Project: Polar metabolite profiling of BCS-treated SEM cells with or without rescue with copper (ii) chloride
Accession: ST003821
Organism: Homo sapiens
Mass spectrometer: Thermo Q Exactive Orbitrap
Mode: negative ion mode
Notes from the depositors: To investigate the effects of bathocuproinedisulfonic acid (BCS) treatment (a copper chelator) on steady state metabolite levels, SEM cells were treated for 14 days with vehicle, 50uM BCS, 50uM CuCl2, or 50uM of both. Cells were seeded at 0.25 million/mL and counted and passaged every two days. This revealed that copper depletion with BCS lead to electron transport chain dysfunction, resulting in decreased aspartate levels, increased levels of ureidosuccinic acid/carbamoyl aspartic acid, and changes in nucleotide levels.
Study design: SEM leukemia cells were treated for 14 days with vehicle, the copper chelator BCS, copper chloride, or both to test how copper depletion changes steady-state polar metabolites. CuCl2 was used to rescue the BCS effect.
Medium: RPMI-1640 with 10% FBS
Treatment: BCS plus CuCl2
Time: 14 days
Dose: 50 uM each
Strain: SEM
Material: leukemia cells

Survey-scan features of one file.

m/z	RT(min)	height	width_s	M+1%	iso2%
387.057	12.02	2.5e5	15	16	-
208.938	12.02	2.0e5	11	-	-
231.015	12.05	5.7e5	9	6	-
205.035	12.05	3.7e5	11	-	-
99.009	12.05	2.9e5	14	-	-
261.073	12.05	2.8e5	11	-	-
168.964	12.05	1.9e5	11	-	-
262.953	12.05	1.7e5	15	-	-
213.004	12.05	1.2e5	26	-	-
204.999	12.05	1.1e5	21	-	-
247.057	12.07	1.7e5	9	-	-
138.971	12.07	8.8e5	9	-	-
140.983	12.07	6.0e5	17	-	-
216.910	12.07	5.4e5	9	-	-
118.942	12.07	4.7e5	12	-	-
492.932	12.07	3.1e5	6	16	-
353.073	12.07	3.0e5	9	13	-
170.994	12.07	3.0e5	12	-	-
217.036	12.07	2.4e5	12	-	-
377.073	12.07	2.2e5	16	21	-
252.915	12.07	1.2e5	6	-	-
135.971	12.07	1.1e5	18	-	-
261.025	12.09	4.6e5	12	-	-
194.928	12.10	5.5e5	9	-	-
186.005	12.10	2.4e5	14	-	-
373.042	12.10	1.9e5	11	19	-
98.956	12.10	1.4e5	11	-	-
182.994	12.10	1.3e5	9	-	-
602.908	12.12	2.1e5	11	22	23
372.971	12.12	1.5e6	14	13	6
267.015	12.12	2.1e5	12	-	-
191.010	12.12	1.7e5	6	-	-
174.938	12.12	1.6e5	9	-	-
359.062	12.12	1.2e5	72	-	-
402.995	12.15	4.8e5	14	9	-
351.038	12.15	2.8e5	9	19	-
191.028	12.15	2.2e5	14	-	-
251.962	12.17	1.4e6	12	-	-
522.941	12.17	1.2e5	12	-	-
294.994	12.17	1.8e6	15	5	5
219.015	12.17	2.9e5	11	-	-
562.986	12.17	1.3e5	17	34	-
535.883	12.19	1.3e5	16	14	-
293.997	12.20	4.3e5	13	-	-
371.975	12.20	3.3e5	14	-	-
177.004	12.20	3.2e5	21	-	-
526.912	12.20	2.6e5	15	-	-
493.946	12.20	2.1e5	11	43	-
197.009	12.20	2.1e5	17	-	-
252.960	12.20	1.7e5	14	-	-
450.949	12.20	1.6e5	12	-	-
520.909	12.22	1.3e5	11	12	-
85.029	12.22	3.7e5	15	-	-
442.018	12.22	3.1e5	17	12	-
191.029	12.22	2.8e5	12	-	-
191.013	12.22	2.8e5	6	-	-
252.463	12.22	2.7e5	14	-	-
244.046	12.22	2.3e5	11	-	-
231.000	12.22	2.1e5	16	-	-
392.904	12.22	1.8e5	12	17	-
190.949	12.22	1.5e5	11	-	-
212.989	12.22	1.5e5	18	-	-
111.020	12.22	1.2e5	20	-	-
91.022	12.25	1.6e6	29	-	-
239.060	12.25	1.6e5	218	-	-
290.968	12.27	3.7e5	12	-	-
221.030	12.27	1.4e5	14	-	-
122.025	12.27	1.1e5	391	-	-
189.041	12.30	1.3e5	15	-	-
153.019	12.30	1.1e5	29	-	-
310.989	12.32	6.0e5	11	8	-
207.015	12.32	1.9e6	15	6	-
163.025	12.32	1.2e6	15	7	-
388.966	12.32	3.4e5	12	16	-
223.025	12.32	1.4e5	14	-	-
127.077	12.32	1.2e5	316	-	-
190.951	12.32	1.1e5	14	-	-
309.993	12.34	1.2e5	11	-	-
321.047	12.37	9.3e5	12	15	-
338.989	12.37	1.1e6	17	7	2
259.046	12.37	3.1e5	11	10	-
365.037	12.37	2.5e5	11	14	-
277.057	12.37	2.0e5	13	-	-
191.030	12.37	1.4e5	12	-	-
187.025	12.37	1.2e5	18	-	-
604.071	12.39	2.7e5	12	20	-
197.977	12.40	4.8e5	9	-	-
108.003	12.40	1.8e5	9	-	-
197.974	12.40	1.5e5	11	-	-
360.971	12.40	1.4e5	22	-	-
175.025	12.43	1.3e6	11	8	-
106.996	12.43	1.1e6	17	7	8
157.014	12.43	4.2e5	9	-	-
205.035	12.43	3.1e5	12	-	-
136.994	12.43	2.0e5	17	-	-
138.986	12.43	1.5e5	26	-	-
166.015	12.43	1.4e5	222	-	-
198.002	12.43	1.0e5	9	-	-
78.959	12.43	1.0e5	26	-	-
460.900	12.45	1.3e6	19	13	-
198.986	12.45	4.0e5	17	-	-
213.982	12.45	3.5e5	18	-	-
286.919	12.45	3.3e5	23	-	-
110.991	12.45	3.3e5	18	-	-
239.020	12.45	3.2e5	12	-	-
253.035	12.45	2.1e5	9	-	-
297.026	12.45	1.6e5	17	-	-
123.009	12.45	1.6e5	122	-	-
288.918	12.45	1.6e5	23	-	-
256.987	12.45	1.5e5	14	-	-
252.469	12.45	1.5e5	6	-	-
154.996	12.45	1.4e5	6	-	-
377.037	12.45	1.4e5	23	-	-
307.031	12.45	1.4e5	32	-	-
139.994	12.45	1.0e5	12	-	-
297.912	12.45	1.0e5	16	-	-
251.470	12.48	8.4e5	14	-	-
152.989	12.48	7.9e5	20	-	-
503.946	12.48	6.0e5	14	34	13
197.997	12.48	4.9e5	9	-	-
219.969	12.48	3.3e5	14	-	-
151.994	12.48	2.6e5	15	-	-
122.991	12.48	2.5e5	17	-	-
349.042	12.48	1.8e5	21	21	-
525.928	12.50	1.1e5	17	-	-
227.020	12.50	4.4e5	14	-	-
198.061	12.50	2.4e5	17	-	-
260.475	12.50	1.7e5	14	-	-
154.996	12.50	1.4e5	5	-	-
402.012	12.50	1.3e5	18	-	-
521.957	12.50	1.3e5	12	-	-
139.004	12.50	1.1e5	93	-	-
263.041	12.53	1.5e5	15	-	-
369.000	12.53	1.3e5	17	-	-
380.052	12.55	1.4e5	11	-	-
154.966	12.55	1.1e5	11	-	-
363.038	12.57	2.0e5	27	-	-
337.042	12.57	2.0e5	13	-	-
381.049	12.58	6.1e5	10	-	-
215.020	12.58	3.3e5	14	-	-
459.906	12.58	3.2e5	20	-	-
248.973	12.58	2.7e5	18	-	-
185.003	12.58	2.0e5	15	-	-
319.031	12.58	1.8e5	14	20	-
135.971	12.58	1.5e5	128	-	-
280.983	12.58	1.4e5	21	-	-
408.981	12.58	1.2e5	18	-	-
245.030	12.60	7.6e5	10	8	-
385.042	12.60	2.0e5	15	-	-
304.079	12.62	3.5e5	9	10	-
289.020	12.67	3.1e5	14	-	-
127.004	12.68	3.7e5	61	-	-
295.886	12.68	2.9e5	28	-	-
297.883	12.68	2.2e5	28	-	-
396.971	12.68	1.2e5	15	-	-
343.031	12.70	1.8e5	18	15	-
201.004	12.70	2.5e5	14	-	-
275.041	12.73	3.1e5	13	14	-
305.052	12.78	2.4e5	16	-	-
327.036	12.78	2.2e5	24	15	-
255.015	12.78	1.7e6	10	11	2
117.019	12.78	6.6e5	15	-	-
211.025	12.78	3.8e5	12	-	-
209.009	12.78	3.0e5	17	-	-
153.019	12.78	2.4e5	12	-	-
161.009	12.78	2.3e5	20	-	-
283.046	12.78	1.8e5	13	15	-
317.052	12.78	1.6e5	27	-	-
422.088	12.78	1.3e5	10	-	-
357.047	12.81	7.9e5	21	15	-
219.015	12.83	2.2e5	12	-	-
276.932	12.83	1.6e5	304	-	-
169.014	12.83	1.4e5	47	-	-
91.022	12.88	1.7e6	232	-	-
313.057	12.88	3.4e5	23	-	-
251.974	12.88	2.1e5	17	-	-
254.977	12.90	1.3e5	20	-	-
116.983	12.93	1.8e6	21	4	-
250.966	12.93	2.8e5	11	-	-
236.020	12.98	1.3e5	12	-	-
189.004	12.98	1.0e6	12	7	-
233.030	12.98	4.2e5	15	-	-
197.009	12.98	4.1e5	15	-	-
145.014	13.04	2.3e5	18	-	-
236.871	13.04	1.3e5	26	-	-
381.032	13.06	8.2e5	12	16	-
166.054	13.06	6.3e5	15	-	-
353.037	13.06	3.5e5	12	11	-
375.058	13.06	3.4e5	26	15	-
271.473	13.09	4.2e5	16	23	-
240.871	13.09	3.5e5	24	-	-
238.870	13.09	2.6e5	24	-	-
234.872	13.09	2.0e5	26	-	-
162.894	13.09	1.1e5	27	-	-
521.984	13.11	1.7e6	15	13	4
565.937	13.11	1.6e5	17	30	17
242.873	13.11	1.4e5	23	-	-
543.952	13.11	1.1e6	16	26	17
271.010	13.11	3.7e5	12	11	-
309.047	13.11	2.6e5	14	12	-
